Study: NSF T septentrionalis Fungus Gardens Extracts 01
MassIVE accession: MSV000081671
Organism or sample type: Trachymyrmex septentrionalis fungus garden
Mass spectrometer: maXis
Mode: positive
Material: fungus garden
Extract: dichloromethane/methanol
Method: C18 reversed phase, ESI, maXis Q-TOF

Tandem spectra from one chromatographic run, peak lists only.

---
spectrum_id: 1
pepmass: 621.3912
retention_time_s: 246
ms2:
  177.1140: 69
  219.0200: 84
  221.1437: 71
  224.1605: 74
  361.0212: 100
  441.2730: 66
  463.1705: 71
  523.4770: 72
  540.0050: 63
  565.9824: 71

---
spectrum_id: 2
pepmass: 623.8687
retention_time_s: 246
ms2:
  337.0475: 11
  363.9882: 12
  401.9862: 11
  434.4237: 12
  457.1532: 12
  573.6382: 12
  585.1784: 17
  598.2165: 11
  606.0898: 11
  622.0309: 100

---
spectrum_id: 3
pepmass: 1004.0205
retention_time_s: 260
ms2:
  188.0249: 15
  478.9851: 12
  544.0416: 13
  582.9370: 14
  607.3483: 15
  669.8957: 13
  799.2247: 19
  881.9330: 16
  921.9926: 14
  943.9921: 100

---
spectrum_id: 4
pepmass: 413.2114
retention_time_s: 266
ms2:
  208.0979: 13
  270.0414: 17
  305.1345: 20
  313.1966: 15
  341.2350: 10
  351.1721: 14
  369.1868: 17
  380.2839: 10
  381.1921: 32
  413.2169: 100

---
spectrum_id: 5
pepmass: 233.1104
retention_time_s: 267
ms2:
  189.0333: 6
  217.0741: 5
  233.1096: 100

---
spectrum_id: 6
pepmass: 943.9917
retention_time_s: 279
ms2:
  243.0252: 12
  299.9346: 9
  498.9943: 16
  501.2274: 9
  545.9486: 10
  678.6495: 12
  685.0242: 11
  758.5702: 9
  902.0026: 13
  943.9952: 100

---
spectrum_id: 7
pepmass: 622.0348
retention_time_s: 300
ms2:
  196.0835: 11
  262.1231: 18
  270.0837: 9
  402.8737: 14
  420.0331: 9
  425.0193: 9
  467.0573: 10
  506.9275: 8
  514.0281: 9
  622.0291: 100

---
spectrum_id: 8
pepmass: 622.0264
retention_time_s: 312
ms2:
  232.1183: 19
  299.1260: 18
  300.9426: 17
  323.0732: 17
  353.0184: 17
  359.0260: 16
  463.1990: 23
  539.9954: 30
  566.9910: 16
  622.0283: 100

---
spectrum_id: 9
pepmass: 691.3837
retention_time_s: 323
ms2:
  177.0892: 33
  207.0979: 100
  208.0950: 12
  239.1214: 10
  253.1413: 12
  269.1323: 21
  283.1514: 46
  615.3497: 7
  638.1653: 8
  641.3396: 8

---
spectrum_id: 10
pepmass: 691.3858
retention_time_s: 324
ms2:
  177.0873: 38
  207.0990: 100
  208.0981: 30
  239.1203: 35
  253.1384: 36
  269.1328: 19
  283.1535: 92
  284.1468: 16
  302.0859: 14
  546.7362: 14

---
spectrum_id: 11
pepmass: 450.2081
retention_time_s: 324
ms2:
  188.1461: 46
  210.1165: 14
  270.1505: 20
  307.1357: 18
  330.1679: 66
  359.9683: 16
  390.1900: 100
  391.1831: 16
  393.8537: 14
  450.2081: 31

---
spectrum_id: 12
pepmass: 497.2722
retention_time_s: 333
ms2:
  184.0767: 15
  185.0110: 16
  243.1026: 13
  273.0047: 12
  346.9501: 12
  388.8708: 14
  454.9222: 13
  476.1899: 14
  495.2657: 22
  497.2743: 100

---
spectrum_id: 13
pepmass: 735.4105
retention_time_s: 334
ms2:
  177.0895: 40
  191.1042: 21
  207.0964: 100
  208.1023: 19
  237.0999: 34
  283.1531: 92
  284.1503: 20
  445.2116: 17
  514.9852: 17
  627.3232: 24

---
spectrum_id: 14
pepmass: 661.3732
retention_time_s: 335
ms2:
  177.0897: 33
  207.0986: 100
  208.0977: 8
  239.1280: 3
  283.1524: 49
  284.1610: 10
  295.1723: 4
  315.1772: 3
  325.1542: 3
  479.0291: 3

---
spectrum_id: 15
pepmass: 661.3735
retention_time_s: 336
ms2:
  177.0873: 34
  178.0905: 4
  207.0980: 100
  208.1016: 21
  209.1071: 4
  239.1228: 6
  252.9309: 3
  253.1416: 7
  283.1519: 63
  284.1513: 5

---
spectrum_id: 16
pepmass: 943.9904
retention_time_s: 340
ms2:
  251.1218: 12
  417.1271: 8
  419.2357: 9
  613.5778: 9
  619.0071: 9
  691.8821: 13
  774.1770: 10
  862.8243: 10
  940.4494: 8
  943.9882: 100

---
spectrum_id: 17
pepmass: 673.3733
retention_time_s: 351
ms2:
  177.0883: 61
  178.0970: 15
  207.0990: 100
  208.1056: 13
  237.1457: 12
  253.1407: 28
  265.9968: 12
  283.1508: 48
  284.1492: 28
  437.1936: 30

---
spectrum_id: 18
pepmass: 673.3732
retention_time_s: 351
ms2:
  177.0886: 30
  207.1002: 100
  253.1384: 7
  283.1517: 28
  284.1558: 8
  289.1059: 7
  301.1609: 8
  416.7508: 8
  428.9012: 7
  582.7350: 7

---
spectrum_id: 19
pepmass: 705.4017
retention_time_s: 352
ms2:
  177.0883: 31
  178.0936: 3
  207.0986: 100
  208.1020: 11
  283.1516: 61
  284.1525: 7
  301.1600: 2
  329.1903: 4
  359.2019: 2

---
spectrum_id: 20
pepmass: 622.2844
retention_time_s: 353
ms2:
  240.1712: 27
  254.9409: 15
  322.1803: 15
  382.1956: 24
  502.2459: 33
  503.2456: 23
  539.9979: 16
  562.2620: 100
  563.2582: 30
  622.2787: 57

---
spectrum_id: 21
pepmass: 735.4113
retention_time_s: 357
ms2:
  168.8628: 3
  177.0887: 30
  178.0919: 4
  207.0994: 100
  208.1011: 6
  283.1502: 92
  284.1515: 6
  329.1883: 6
  359.1984: 4
  536.2260: 4

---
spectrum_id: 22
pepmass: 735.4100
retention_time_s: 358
ms2:
  177.0897: 44
  184.0813: 11
  207.0990: 100
  283.1508: 61
  284.1539: 26
  285.1522: 13
  317.0611: 11
  340.9147: 10
  459.2071: 12
  637.9544: 11

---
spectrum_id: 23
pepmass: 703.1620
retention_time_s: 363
ms2:
  266.1891: 5
  267.0547: 5
  285.0659: 7
  389.0446: 40
  390.0509: 7
  391.0413: 11
  407.0549: 100
  408.0598: 23
  409.0539: 28
  410.0561: 7

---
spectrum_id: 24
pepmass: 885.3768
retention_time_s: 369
ms2:
  375.2390: 13
  384.8437: 14
  428.1802: 14
  569.2648: 14
  583.2184: 15
  648.2916: 17
  705.3022: 20
  825.3527: 33
  826.3416: 15
  885.3765: 100

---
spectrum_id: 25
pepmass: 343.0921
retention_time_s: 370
ms2:
  174.1239: 11
  203.0282: 15
  228.0385: 11
  234.0038: 10
  236.1138: 10
  243.0054: 11
  261.0150: 100
  261.9243: 10
  297.1860: 14
  305.8855: 14

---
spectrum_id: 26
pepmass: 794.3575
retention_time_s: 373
ms2:
  229.1227: 8
  292.2062: 20
  322.9913: 8
  358.1335: 8
  474.2054: 11
  531.3143: 9
  555.2648: 8
  674.3154: 20
  734.3367: 64
  794.3602: 100

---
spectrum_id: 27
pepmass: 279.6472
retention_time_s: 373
ms2:
  181.0282: 27
  184.0708: 43
  192.9539: 31
  210.9830: 39
  222.1259: 27
  226.0907: 25
  239.0955: 28
  240.0982: 100
  248.8651: 33
  271.1377: 32

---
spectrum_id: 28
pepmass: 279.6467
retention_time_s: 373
ms2:
  181.0244: 55
  184.0715: 40
  188.0797: 25
  192.9570: 21
  197.0789: 22
  209.1482: 20
  217.1549: 26
  240.0973: 100
  263.2428: 20
  269.0426: 27

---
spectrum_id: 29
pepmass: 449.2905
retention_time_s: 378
ms2:
  199.1274: 16
  225.1013: 20
  242.1290: 40
  243.1313: 11
  268.1066: 29
  324.2068: 90
  325.2083: 15
  350.1836: 63
  351.1902: 23
  353.2466: 100

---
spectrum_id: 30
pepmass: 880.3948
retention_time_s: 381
ms2:
  442.3840: 4
  542.3188: 6
  586.0375: 4
  652.3365: 4
  704.0911: 5
  716.5200: 5
  750.1818: 6
  820.3792: 28
  821.3743: 11
  880.3924: 100

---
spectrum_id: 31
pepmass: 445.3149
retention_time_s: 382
ms2:
  199.1149: 9
  207.0321: 10
  210.1383: 11
  240.8952: 11
  243.0891: 9
  269.1970: 9
  314.1165: 10
  318.1864: 10
  355.2017: 9
  445.3176: 100

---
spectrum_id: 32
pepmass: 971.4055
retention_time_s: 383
ms2:
  276.1390: 23
  422.2888: 15
  456.2416: 17
  473.2714: 17
  553.9698: 15
  632.9694: 15
  782.5033: 15
  791.4074: 17
  911.3770: 45
  971.4128: 100

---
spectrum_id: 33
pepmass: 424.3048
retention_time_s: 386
ms2:
  212.1091: 7
  237.1328: 7
  242.9860: 7
  265.2506: 8
  277.2275: 6
  285.1898: 8
  353.2073: 11
  383.2177: 9
  386.8473: 7
  424.3047: 100

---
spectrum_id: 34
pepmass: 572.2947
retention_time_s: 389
ms2:
  195.0006: 19
  218.0158: 11
  236.0259: 21
  238.0299: 12
  337.2785: 28
  377.2628: 12
  439.2222: 22
  455.1961: 16
  457.2349: 100
  458.2336: 32

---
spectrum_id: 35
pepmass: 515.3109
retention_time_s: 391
ms2:
  313.2737: 11
  359.1700: 4
  415.2235: 3
  459.2496: 100
  459.3457: 2
  460.2514: 10
  478.3281: 19
  485.7738: 3
  486.2794: 4

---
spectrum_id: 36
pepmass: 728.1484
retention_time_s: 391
ms2:
  256.1149: 33
  268.1478: 100
  277.1501: 49
  296.0530: 31
  449.2010: 60
  487.6639: 28
  518.3156: 31
  611.1133: 29
  659.2770: 28
  701.2324: 29

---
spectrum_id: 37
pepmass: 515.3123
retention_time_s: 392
ms2:
  313.2712: 8
  415.2135: 4
  459.2488: 100
  460.2521: 11
  467.2177: 4
  475.2137: 4
  478.3277: 14
  479.3306: 7
  485.7705: 8
  486.2971: 4

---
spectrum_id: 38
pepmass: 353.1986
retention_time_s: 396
ms2:
  164.1075: 17
  177.1217: 18
  208.0754: 19
  295.1345: 16
  312.2537: 35
  317.1796: 67
  333.1655: 19
  335.1865: 100
  351.2072: 19
  353.1977: 73

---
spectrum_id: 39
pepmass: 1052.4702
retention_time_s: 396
ms2:
  195.1161: 7
  385.1804: 8
  490.2940: 10
  569.2969: 7
  693.9992: 7
  714.3898: 7
  844.2076: 8
  921.9824: 8
  992.4383: 13
  1052.4661: 100

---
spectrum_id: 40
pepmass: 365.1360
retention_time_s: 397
ms2:
  224.2101: 97
  244.9702: 75
  259.1270: 93
  284.2962: 81
  307.2275: 100
  312.1268: 77
  322.2030: 89
  329.1458: 71
  347.1691: 89
  359.2425: 83

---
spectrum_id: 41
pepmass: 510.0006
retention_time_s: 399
ms2:
  186.0923: 12
  203.0240: 12
  267.1572: 100
  267.2100: 11
  298.9043: 12
  310.1076: 11
  353.1320: 14
  386.4742: 11
  433.4905: 16
  482.2999: 13

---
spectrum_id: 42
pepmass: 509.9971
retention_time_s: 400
ms2:
  193.1048: 11
  227.0827: 11
  267.1559: 100
  268.1594: 18
  285.1770: 10
  327.2895: 18
  386.4756: 9
  391.2420: 10
  395.4840: 18
  397.1455: 9

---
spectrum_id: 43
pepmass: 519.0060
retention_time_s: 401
ms2:
  184.0734: 100
  229.1544: 3
  258.1068: 3
  339.2860: 5
  339.3151: 3
  368.9624: 2
  424.4808: 3
  433.4655: 3
  442.4784: 5
  504.3463: 17

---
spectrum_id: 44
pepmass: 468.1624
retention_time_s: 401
ms2:
  242.9617: 30
  285.0757: 12
  306.0513: 13
  307.0593: 31
  317.1536: 14
  339.0520: 100
  340.0498: 17
  341.0612: 15
  465.2505: 22
  468.1596: 19

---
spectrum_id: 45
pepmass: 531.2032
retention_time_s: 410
ms2:
  267.0865: 7
  285.1001: 24
  303.1088: 15
  370.2380: 4
  413.1470: 17
  414.1545: 6
  451.3289: 16
  495.2262: 82
  496.2311: 21
  531.2012: 100

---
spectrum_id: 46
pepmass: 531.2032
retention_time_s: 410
ms2:
  285.1058: 17
  303.1105: 11
  413.1451: 18
  414.1543: 5
  415.1630: 4
  451.3281: 8
  495.2255: 100
  496.2303: 18
  515.2339: 5
  531.2024: 79

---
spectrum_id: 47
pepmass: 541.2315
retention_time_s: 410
ms2:
  267.0818: 13
  291.9802: 8
  303.1061: 16
  413.1471: 24
  479.2573: 24
  480.2606: 35
  495.2286: 36
  496.2259: 12
  539.3154: 10
  541.2286: 100

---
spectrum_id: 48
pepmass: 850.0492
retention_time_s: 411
ms2:
  339.2079: 11
  365.1377: 8
  392.9573: 7
  479.2527: 16
  516.2306: 10
  650.9971: 9
  657.3822: 8
  673.3968: 7
  807.9958: 100
  809.0102: 21

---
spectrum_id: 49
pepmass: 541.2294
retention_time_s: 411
ms2:
  206.9259: 20
  285.0994: 18
  303.1111: 17
  347.7461: 18
  388.8773: 22
  407.1406: 17
  479.2644: 63
  480.2693: 32
  481.2781: 24
  541.2328: 100

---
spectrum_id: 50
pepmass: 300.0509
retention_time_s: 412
ms2:
  184.8250: 8
  186.2238: 32
  213.1277: 9
  240.9983: 7
  250.9480: 12
  253.1931: 8
  264.9077: 8
  282.2779: 6
  282.3139: 9
  298.3446: 100

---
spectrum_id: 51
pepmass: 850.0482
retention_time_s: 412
ms2:
  249.1620: 5
  298.2090: 4
  388.1378: 5
  460.0855: 4
  508.2254: 4
  574.0922: 4
  590.5187: 4
  671.8375: 4
  807.9984: 100
  808.9940: 14

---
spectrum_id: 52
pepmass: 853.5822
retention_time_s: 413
ms2:
  184.0731: 3
  426.7722: 3
  599.5009: 3
  639.5314: 3
  735.3383: 3
  808.0029: 28
  809.0082: 10
  810.0084: 8
  810.5729: 3
  853.5824: 100

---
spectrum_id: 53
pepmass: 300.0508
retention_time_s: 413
ms2:
  165.9757: 7
  179.1085: 5
  209.0230: 7
  230.8712: 5
  235.0656: 5
  241.2032: 5
  256.2636: 6
  263.0090: 7
  268.0128: 12
  298.3469: 100

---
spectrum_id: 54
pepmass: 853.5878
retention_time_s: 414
ms2:
  224.0628: 3
  273.1823: 4
  276.9643: 3
  465.7530: 3
  579.2559: 4
  694.0052: 3
  724.1769: 3
  808.0004: 31
  808.9996: 16
  853.5833: 100

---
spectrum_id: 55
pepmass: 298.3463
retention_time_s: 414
ms2:
  165.9821: 10
  197.1348: 5
  199.0857: 3
  210.1276: 4
  240.9043: 4
  256.2621: 4
  266.9975: 6
  268.0114: 24
  269.0198: 16
  298.3441: 100

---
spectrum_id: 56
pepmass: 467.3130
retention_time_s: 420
ms2:
  199.1520: 14
  231.0834: 10
  255.2111: 9
  310.3083: 10
  311.3218: 13
  311.9515: 10
  326.9207: 9
  386.2373: 12
  390.2934: 10
  467.3101: 100

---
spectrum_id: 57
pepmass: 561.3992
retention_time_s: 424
ms2:
  190.8472: 15
  214.0320: 12
  216.1072: 14
  285.1851: 16
  305.1542: 14
  313.2795: 16
  370.0796: 17
  463.1034: 12
  484.3144: 14
  561.3937: 100

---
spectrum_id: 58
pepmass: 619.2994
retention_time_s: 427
ms2:
  319.2185: 6
  320.2355: 5
  353.2064: 6
  375.1749: 4
  380.9253: 4
  477.9927: 5
  496.5621: 4
  561.2997: 8
  582.0612: 7
  619.2974: 100

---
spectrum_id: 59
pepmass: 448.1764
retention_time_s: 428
ms2:
  190.0888: 12
  199.1963: 14
  228.0673: 9
  232.0439: 13
  232.1296: 13
  355.0348: 14
  404.1875: 100
  405.1873: 25
  413.3054: 13
  448.1758: 15

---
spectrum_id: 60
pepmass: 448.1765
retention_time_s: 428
ms2:
  206.0268: 14
  240.1413: 9
  279.0370: 9
  311.1334: 9
  331.1618: 14
  395.2014: 8
  404.1897: 100
  406.2079: 10
  413.3290: 11
  448.1729: 15
